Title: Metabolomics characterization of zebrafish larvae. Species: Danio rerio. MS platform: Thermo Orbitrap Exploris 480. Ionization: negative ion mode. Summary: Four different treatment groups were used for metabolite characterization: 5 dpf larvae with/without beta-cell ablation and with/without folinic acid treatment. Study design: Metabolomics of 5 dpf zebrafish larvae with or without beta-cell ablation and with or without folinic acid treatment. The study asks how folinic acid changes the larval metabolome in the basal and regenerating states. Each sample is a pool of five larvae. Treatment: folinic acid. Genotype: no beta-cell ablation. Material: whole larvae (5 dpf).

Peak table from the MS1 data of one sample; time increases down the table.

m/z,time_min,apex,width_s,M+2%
253.050,5.75,5.9e4,18,-
200.016,5.77,6.0e4,11,-
421.110,5.77,5.6e4,18,-
163.039,5.78,1.3e5,26,-
172.044,5.78,1.0e5,24,-
236.058,5.78,9.7e4,7,-
160.038,5.78,7.8e4,11,-
325.092,5.78,6.8e4,14,-
90.028,5.79,2.3e5,15,-
797.545,5.79,1.2e5,37,-
293.151,5.79,1.0e5,19,-
159.034,5.79,1.0e5,16,-
256.095,5.80,1.6e5,26,-
265.100,5.80,7.4e4,22,-
182.989,5.82,2.1e5,138,-
159.028,5.83,3.4e5,17,-
236.066,5.83,1.6e5,5,-
103.015,5.83,9.9e4,36,-
152.023,5.84,5.6e4,14,-
186.052,5.85,6.1e5,17,-
297.244,5.85,6.7e4,138,-
209.080,5.86,5.3e5,11,-
198.019,5.86,1.1e5,38,-
208.077,5.86,8.3e4,10,-
79.030,5.89,4.9e5,25,-
865.579,5.91,1.6e5,52,-
303.130,5.91,8.5e4,12,-
139.026,5.91,5.6e4,10,-
97.004,5.92,9.6e4,17,-
746.513,5.92,7.9e4,37,-
785.583,5.92,5.8e4,15,-
870.577,5.92,5.5e4,38,-
746.580,5.93,6.9e4,19,-
88.004,5.94,4.4e5,8,-
191.108,5.95,1.6e5,130,-
114.031,5.95,1.2e5,8,-
140.010,5.95,6.7e4,18,-
782.582,5.96,1.0e5,13,-
874.578,5.97,7.7e4,53,-
265.075,6.00,2.4e5,66,-
